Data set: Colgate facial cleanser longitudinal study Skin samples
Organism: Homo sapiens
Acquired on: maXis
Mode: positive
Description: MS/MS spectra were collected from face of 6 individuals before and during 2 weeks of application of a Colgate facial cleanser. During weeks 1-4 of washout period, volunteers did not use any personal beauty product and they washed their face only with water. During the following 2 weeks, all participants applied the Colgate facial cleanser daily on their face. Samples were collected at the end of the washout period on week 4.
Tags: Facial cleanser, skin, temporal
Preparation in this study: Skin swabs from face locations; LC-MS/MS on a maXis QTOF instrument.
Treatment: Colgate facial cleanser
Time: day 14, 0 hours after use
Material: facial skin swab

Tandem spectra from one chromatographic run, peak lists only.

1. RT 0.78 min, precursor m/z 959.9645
229.922 | 8.4%
262.979 | 9.9%
297.202 | 7.0%
532.933 | 7.3%
621.040 | 7.5%
654.724 | 7.5%
678.948 | 5.6%
688.144 | 7.0%
726.849 | 6.6%
732.027 | 6.6%
802.694 | 6.5%
825.951 | 10.3%
957.996 | 15.1%
959.953 | 100.0%

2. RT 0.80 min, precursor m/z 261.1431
86.100 | 23.5%
107.028 | 25.5%
127.092 | 35.3%
129.078 | 24.3%
130.091 | 26.3%
132.102 | 95.3%
141.101 | 31.0%
144.084 | 25.1%
169.138 | 20.0%
198.020 | 20.8%
198.123 | 24.3%
201.077 | 18.8%
215.984 | 24.3%
243.137 | 100.0%

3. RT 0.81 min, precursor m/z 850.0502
248.921 | 9.9%
250.905 | 6.9%
319.930 | 5.8%
329.992 | 6.4%
338.924 | 5.1%
339.936 | 5.6%
391.934 | 5.3%
429.944 | 5.5%
451.963 | 6.0%
563.974 | 10.9%
675.989 | 12.3%
808.007 | 100.0%
809.007 | 25.4%
850.052 | 60.5%

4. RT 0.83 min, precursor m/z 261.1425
132.104 | 15.3%
188.076 | 5.6%
190.120 | 8.8%
198.128 | 6.3%
203.129 | 5.0%
242.154 | 7.9%
243.138 | 27.2%
244.135 | 5.9%
245.116 | 5.7%
261.139 | 100.0%

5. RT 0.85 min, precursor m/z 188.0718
110.078 | 5.1%
118.063 | 1.3%
126.090 | 4.6%
132.102 | 3.2%
143.125 | 3.4%
144.078 | 4.2%
146.060 | 18.3%
146.960 | 3.6%
147.976 | 2.7%
148.071 | 5.0%
160.083 | 5.3%
169.089 | 5.8%
171.105 | 2.9%
188.072 | 100.0%

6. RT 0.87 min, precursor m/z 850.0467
175.992 | 4.5%
339.941 | 5.8%
359.948 | 5.7%
431.951 | 4.4%
543.959 | 11.9%
563.956 | 5.7%
675.979 | 13.7%
808.000 | 100.0%
809.007 | 26.7%
810.010 | 5.1%
850.057 | 29.3%

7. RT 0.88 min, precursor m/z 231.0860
118.087 | 14.0%
185.121 | 7.7%
189.116 | 7.9%
211.202 | 6.7%
214.983 | 3.9%
221.034 | 9.8%
231.083 | 100.0%

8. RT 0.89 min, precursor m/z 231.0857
86.100 | 100.0%
90.052 | 43.2%
116.898 | 15.3%
132.097 | 45.8%
191.098 | 50.9%
201.167 | 29.7%
215.159 | 37.3%
229.108 | 78.0%
229.158 | 44.1%
229.221 | 36.5%

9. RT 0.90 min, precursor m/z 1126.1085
188.073 | 43.2%
203.139 | 5.6%
205.098 | 100.0%
206.100 | 12.8%
922.011 | 22.8%
923.019 | 7.0%

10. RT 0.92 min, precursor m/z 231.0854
148.948 | 6.6%
185.189 | 4.9%
188.124 | 18.7%
209.048 | 21.1%
212.107 | 15.7%
229.152 | 11.7%
231.084 | 100.0%

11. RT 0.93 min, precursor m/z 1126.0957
188.073 | 45.5%
205.099 | 100.0%
206.100 | 11.4%
789.999 | 5.1%
922.017 | 32.4%

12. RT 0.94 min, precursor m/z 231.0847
111.077 | 9.3%
149.135 | 10.3%
158.089 | 5.6%
173.081 | 13.7%
184.117 | 9.6%
186.826 | 1.9%
212.116 | 6.3%
215.027 | 12.0%
231.085 | 100.0%

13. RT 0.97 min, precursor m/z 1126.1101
188.073 | 25.9%
189.071 | 9.7%
205.097 | 100.0%
206.100 | 13.4%
922.011 | 23.8%
923.028 | 5.6%

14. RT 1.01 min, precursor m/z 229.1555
109.099 | 11.5%
111.083 | 23.1%
116.074 | 45.2%
118.084 | 14.7%
149.064 | 20.5%
163.940 | 17.3%
170.096 | 13.5%
183.115 | 33.7%
186.957 | 23.3%
204.964 | 12.4%
229.157 | 100.0%

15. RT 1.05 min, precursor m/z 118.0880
118.064 | 14.3%
118.087 | 100.0%

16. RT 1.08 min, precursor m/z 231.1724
86.100 | 11.9%
95.065 | 18.1%
105.069 | 12.9%
132.095 | 11.7%
184.120 | 9.5%
203.972 | 9.1%
215.167 | 11.1%
231.173 | 100.0%

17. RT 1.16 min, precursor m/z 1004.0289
205.093 | 16.1%
227.083 | 19.3%
236.082 | 11.4%
349.065 | 9.5%
479.028 | 12.6%
510.913 | 14.4%
605.083 | 7.4%
742.159 | 6.5%
751.546 | 8.4%
796.905 | 9.3%
860.058 | 7.2%
943.989 | 100.0%
944.993 | 48.1%
945.176 | 7.9%

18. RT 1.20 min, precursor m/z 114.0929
113.966 | 28.2%
114.093 | 100.0%
114.259 | 8.5%

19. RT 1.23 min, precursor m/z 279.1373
85.026 | 24.6%
111.117 | 16.8%
136.074 | 8.1%
155.110 | 31.7%
166.088 | 9.4%
177.122 | 22.3%
179.137 | 22.0%
190.078 | 11.7%
217.102 | 28.8%
219.055 | 13.6%
245.223 | 12.6%
277.130 | 22.0%
277.214 | 10.4%
279.136 | 100.0%

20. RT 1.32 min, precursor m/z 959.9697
227.079 | 17.5%
249.058 | 18.4%
252.936 | 26.2%
336.913 | 13.9%
407.206 | 17.8%
469.937 | 19.4%
543.022 | 12.9%
545.948 | 12.6%
599.925 | 13.9%
641.756 | 16.2%
673.337 | 13.9%
789.995 | 14.6%
957.989 | 41.4%
959.962 | 100.0%

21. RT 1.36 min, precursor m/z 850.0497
246.927 | 4.1%
299.935 | 4.7%
319.941 | 5.9%
471.955 | 4.5%
583.978 | 6.6%
635.960 | 6.0%
675.987 | 25.6%
676.984 | 11.0%
807.997 | 100.0%
809.002 | 30.6%
809.963 | 4.5%
850.056 | 26.8%

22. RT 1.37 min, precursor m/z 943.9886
159.088 | 6.9%
297.155 | 7.3%
311.197 | 7.8%
321.933 | 5.7%
431.110 | 7.8%
448.863 | 5.8%
475.503 | 6.9%
480.503 | 6.0%
481.982 | 5.4%
549.321 | 8.7%
879.996 | 5.8%
902.003 | 7.3%
940.982 | 8.0%
943.992 | 100.0%

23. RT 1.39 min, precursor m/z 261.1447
86.094 | 5.4%
108.076 | 7.7%
132.106 | 33.5%
170.122 | 7.0%
188.077 | 9.2%
195.955 | 5.4%
199.159 | 5.8%
219.064 | 5.3%
227.148 | 7.3%
232.095 | 8.1%
233.029 | 5.8%
244.114 | 25.0%
245.085 | 5.6%
261.141 | 100.0%

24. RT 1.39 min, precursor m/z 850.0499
299.927 | 4.7%
431.936 | 6.8%
563.979 | 4.6%
675.987 | 7.5%
808.001 | 100.0%
809.021 | 14.0%
850.044 | 35.5%

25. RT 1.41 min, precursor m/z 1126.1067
188.073 | 39.7%
189.075 | 6.5%
205.099 | 100.0%
206.104 | 11.8%
922.009 | 24.7%
923.011 | 4.5%

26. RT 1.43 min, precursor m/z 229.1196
116.074 | 22.3%
168.077 | 11.7%
169.091 | 27.7%
183.116 | 85.3%
186.962 | 11.9%
211.063 | 15.8%
218.087 | 6.9%
223.081 | 8.2%
227.096 | 11.0%
229.121 | 100.0%

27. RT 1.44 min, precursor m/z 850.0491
236.960 | 11.0%
299.935 | 9.5%
319.935 | 8.0%
339.936 | 5.6%
359.954 | 8.0%
431.949 | 6.2%
523.939 | 7.0%
655.990 | 12.2%
675.994 | 13.5%
696.003 | 6.2%
807.996 | 100.0%
809.004 | 34.9%
809.995 | 5.6%
850.045 | 42.5%

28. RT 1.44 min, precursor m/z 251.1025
136.118 | 13.9%
178.075 | 17.2%
192.073 | 12.2%
232.082 | 22.9%
241.038 | 9.9%
249.153 | 4.3%
251.102 | 100.0%

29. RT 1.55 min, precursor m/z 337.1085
129.101 | 9.0%
139.049 | 11.0%
161.131 | 11.6%
215.076 | 8.6%
236.146 | 20.6%
297.038 | 9.7%
299.143 | 12.7%
314.038 | 12.3%
318.099 | 11.0%
321.208 | 14.4%
329.210 | 10.8%
335.156 | 11.4%
335.217 | 10.8%
337.107 | 100.0%

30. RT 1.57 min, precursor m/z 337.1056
125.031 | 14.3%
248.180 | 15.3%
261.191 | 10.1%
289.135 | 23.1%
292.130 | 12.7%
293.118 | 8.8%
295.147 | 22.8%
298.813 | 14.0%
299.042 | 11.7%
318.654 | 3.9%
318.777 | 6.2%
329.199 | 19.9%
335.219 | 22.2%
337.111 | 100.0%

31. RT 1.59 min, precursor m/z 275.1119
115.089 | 8.9%
116.038 | 22.0%
147.080 | 18.0%
170.126 | 10.7%
173.097 | 11.9%
183.169 | 24.2%
203.133 | 19.0%
211.012 | 8.3%
211.112 | 8.0%
239.109 | 15.3%
258.317 | 8.6%
258.763 | 6.4%
259.106 | 19.9%
275.112 | 100.0%

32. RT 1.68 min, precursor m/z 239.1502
83.026 | 12.9%
133.089 | 20.0%
179.116 | 9.7%
216.033 | 11.5%
239.151 | 100.0%

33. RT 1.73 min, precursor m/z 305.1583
137.058 | 16.2%
168.065 | 19.2%
178.092 | 18.4%
183.128 | 19.6%
195.115 | 22.1%
228.112 | 14.4%
246.146 | 24.4%
269.067 | 20.7%
289.271 | 16.6%
305.162 | 100.0%

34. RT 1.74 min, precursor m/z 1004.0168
219.071 | 15.5%
286.054 | 10.4%
381.854 | 9.7%
473.110 | 12.1%
601.021 | 7.1%
626.129 | 7.6%
689.233 | 8.2%
691.113 | 8.2%
717.014 | 8.2%
726.150 | 9.1%
846.952 | 7.3%
922.018 | 9.3%
940.978 | 8.6%
943.996 | 100.0%

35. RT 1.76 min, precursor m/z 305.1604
121.064 | 11.4%
172.023 | 13.3%
186.127 | 17.8%
196.116 | 14.2%
242.134 | 10.8%
305.158 | 100.0%

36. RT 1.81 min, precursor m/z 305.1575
88.044 | 14.1%
95.064 | 25.6%
98.986 | 20.8%
185.161 | 20.4%
206.081 | 21.4%
227.200 | 23.3%
232.104 | 22.0%
239.136 | 17.2%
263.058 | 5.1%
286.097 | 8.9%
288.143 | 12.5%
289.131 | 15.3%
303.233 | 20.4%
305.161 | 100.0%

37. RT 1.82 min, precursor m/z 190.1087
118.085 | 28.2%
121.965 | 19.7%
144.104 | 100.0%
167.953 | 14.1%
167.978 | 21.5%
172.095 | 8.5%
190.111 | 60.9%

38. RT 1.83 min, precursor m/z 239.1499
85.974 | 11.7%
107.068 | 9.6%
133.087 | 22.8%
134.094 | 11.7%
151.093 | 10.2%
163.144 | 12.1%
177.116 | 16.4%
217.042 | 11.9%
221.137 | 7.6%
223.122 | 11.2%
239.151 | 100.0%

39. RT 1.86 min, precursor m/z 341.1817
111.078 | 23.1%
122.107 | 31.2%
156.073 | 30.3%
158.110 | 31.2%
183.085 | 26.0%
212.084 | 23.6%
231.078 | 34.6%
245.171 | 25.5%
261.185 | 23.1%
267.173 | 30.8%
281.232 | 46.6%
315.182 | 25.5%
324.180 | 25.5%
341.185 | 100.0%

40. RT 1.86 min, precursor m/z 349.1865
115.047 | 65.0%
126.061 | 60.0%
131.048 | 62.5%
185.100 | 76.2%
197.155 | 92.5%
233.064 | 98.7%
241.098 | 66.2%
249.126 | 90.0%
263.137 | 65.0%
267.099 | 100.0%
273.176 | 81.2%
327.165 | 87.4%
347.148 | 68.7%
347.242 | 97.5%

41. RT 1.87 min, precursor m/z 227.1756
119.091 | 11.8%
120.085 | 12.9%
183.113 | 12.4%
186.954 | 6.3%
202.973 | 11.1%
209.053 | 9.8%
209.117 | 8.4%
209.164 | 13.9%
211.906 | 3.3%
227.179 | 100.0%

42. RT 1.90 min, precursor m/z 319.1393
125.071 | 16.1%
171.093 | 15.0%
182.090 | 15.4%
185.127 | 12.8%
185.160 | 12.6%
187.021 | 12.6%
187.115 | 13.9%
254.108 | 12.3%
255.092 | 16.5%
275.038 | 17.4%
299.079 | 15.9%
300.177 | 22.9%
303.086 | 12.3%
319.139 | 100.0%

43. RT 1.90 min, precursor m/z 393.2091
85.045 | 15.5%
120.088 | 12.6%
149.030 | 13.6%
172.102 | 11.5%
188.069 | 12.0%
229.116 | 12.8%
237.130 | 13.4%
241.082 | 18.7%
309.133 | 13.1%
347.188 | 11.5%
348.207 | 15.2%
374.197 | 16.0%
388.064 | 12.0%
393.213 | 100.0%

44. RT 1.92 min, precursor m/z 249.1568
121.031 | 15.5%
156.101 | 12.9%
159.198 | 4.2%
171.076 | 11.2%
189.074 | 4.9%
203.109 | 8.7%
215.127 | 10.8%
243.987 | 17.8%
245.079 | 12.4%
249.157 | 100.0%

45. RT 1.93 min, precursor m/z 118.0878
117.105 | 10.8%
118.087 | 100.0%

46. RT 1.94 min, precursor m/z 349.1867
185.089 | 12.1%
214.134 | 15.4%
275.105 | 9.3%
289.171 | 11.3%
293.115 | 14.7%
297.089 | 10.8%
306.101 | 10.8%
309.134 | 13.4%
323.184 | 11.3%
327.177 | 9.1%
330.109 | 16.9%
331.198 | 11.5%
331.226 | 9.3%
349.186 | 100.0%

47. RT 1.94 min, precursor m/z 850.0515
183.959 | 4.5%
431.950 | 6.7%
471.977 | 4.8%
543.960 | 4.7%
563.973 | 4.9%
564.002 | 4.2%
675.983 | 24.0%
807.997 | 100.0%
809.009 | 27.2%
810.009 | 5.7%
850.045 | 46.1%

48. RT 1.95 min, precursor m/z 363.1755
159.077 | 11.0%
186.131 | 8.3%
230.065 | 9.2%
238.154 | 11.7%
267.102 | 12.2%
299.051 | 7.0%
299.143 | 12.2%
303.142 | 100.0%
303.819 | 7.5%
304.143 | 30.3%
305.152 | 8.8%
315.207 | 12.2%
337.173 | 12.0%
338.154 | 7.3%

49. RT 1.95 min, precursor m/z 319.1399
173.132 | 11.5%
187.096 | 14.1%
187.115 | 13.2%
188.061 | 11.9%
202.097 | 13.9%
205.095 | 14.7%
215.085 | 11.0%
245.095 | 12.8%
256.898 | 14.7%
261.133 | 12.5%
264.075 | 11.3%
292.160 | 13.4%
301.220 | 11.0%
319.140 | 100.0%

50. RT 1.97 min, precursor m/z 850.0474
231.907 | 4.2%
236.961 | 7.6%
299.928 | 4.6%
328.980 | 4.1%
451.943 | 8.9%
543.949 | 4.6%
563.963 | 5.9%
635.973 | 5.8%
655.979 | 5.5%
675.992 | 20.4%
808.006 | 100.0%
809.003 | 19.8%
810.026 | 4.2%
850.053 | 18.7%

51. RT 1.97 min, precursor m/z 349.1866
182.062 | 3.3%
192.076 | 6.6%
195.100 | 9.0%
232.127 | 10.5%
291.144 | 5.6%
309.130 | 7.2%
327.152 | 5.5%
329.165 | 5.8%
330.201 | 6.6%
333.199 | 4.3%
347.162 | 7.2%
347.258 | 6.3%
349.188 | 100.0%

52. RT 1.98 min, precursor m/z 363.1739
95.024 | 11.2%
106.050 | 8.5%
127.088 | 8.2%
151.097 | 14.0%
159.081 | 10.3%
200.995 | 10.5%
212.088 | 9.3%
213.159 | 9.3%
217.109 | 13.3%
246.068 | 9.7%
303.145 | 100.0%
306.143 | 8.7%
361.151 | 26.2%
361.221 | 8.7%

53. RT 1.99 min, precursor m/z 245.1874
99.041 | 61.8%
129.104 | 57.3%
132.027 | 100.0%
187.095 | 35.3%
227.127 | 94.1%
228.124 | 54.4%

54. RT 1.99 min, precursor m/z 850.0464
175.989 | 4.4%
244.922 | 4.5%
299.932 | 5.0%
451.959 | 5.2%
543.961 | 6.5%
635.973 | 6.1%
655.982 | 4.2%
675.981 | 13.7%
807.999 | 100.0%
809.011 | 18.8%
850.046 | 29.0%

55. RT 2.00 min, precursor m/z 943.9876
261.005 | 3.6%
276.084 | 4.4%
287.067 | 5.3%
363.048 | 4.8%
395.997 | 6.7%
461.181 | 7.3%
490.176 | 6.8%
499.901 | 3.5%
573.141 | 3.5%
690.282 | 5.2%
840.080 | 3.5%
897.360 | 4.7%
941.446 | 3.5%
943.995 | 100.0%

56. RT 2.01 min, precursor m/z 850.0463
245.938 | 4.5%
297.941 | 4.8%
299.934 | 5.4%
359.939 | 4.8%
431.951 | 6.3%
563.967 | 8.1%
675.981 | 13.9%
807.994 | 100.0%
808.982 | 9.1%
850.046 | 52.5%

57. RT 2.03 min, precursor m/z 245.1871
86.095 | 12.6%
123.071 | 16.8%
187.098 | 5.7%
202.131 | 10.7%
211.138 | 11.6%
226.166 | 3.6%
227.169 | 14.5%
229.193 | 7.4%
229.223 | 13.7%
245.189 | 100.0%

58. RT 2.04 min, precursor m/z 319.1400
155.084 | 100.0%
159.119 | 21.8%
175.135 | 27.3%
187.120 | 86.4%
200.180 | 39.1%
205.186 | 70.9%
237.125 | 40.0%
274.108 | 48.2%
280.144 | 50.0%
281.112 | 59.1%
290.101 | 81.8%
302.121 | 60.0%
303.296 | 41.8%
317.205 | 49.1%

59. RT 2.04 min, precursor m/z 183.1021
91.054 | 15.1%
141.961 | 16.7%
159.973 | 31.0%
160.975 | 23.4%
165.052 | 14.2%
170.063 | 23.9%
177.986 | 19.3%
183.104 | 100.0%

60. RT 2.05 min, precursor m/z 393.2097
136.075 | 9.1%
163.115 | 6.9%
167.033 | 9.2%
181.160 | 8.2%
204.144 | 7.6%
234.072 | 10.0%
245.192 | 7.8%
247.093 | 12.0%
262.163 | 13.2%
306.032 | 7.6%
321.235 | 8.2%
334.197 | 8.4%
353.199 | 7.0%
393.214 | 100.0%
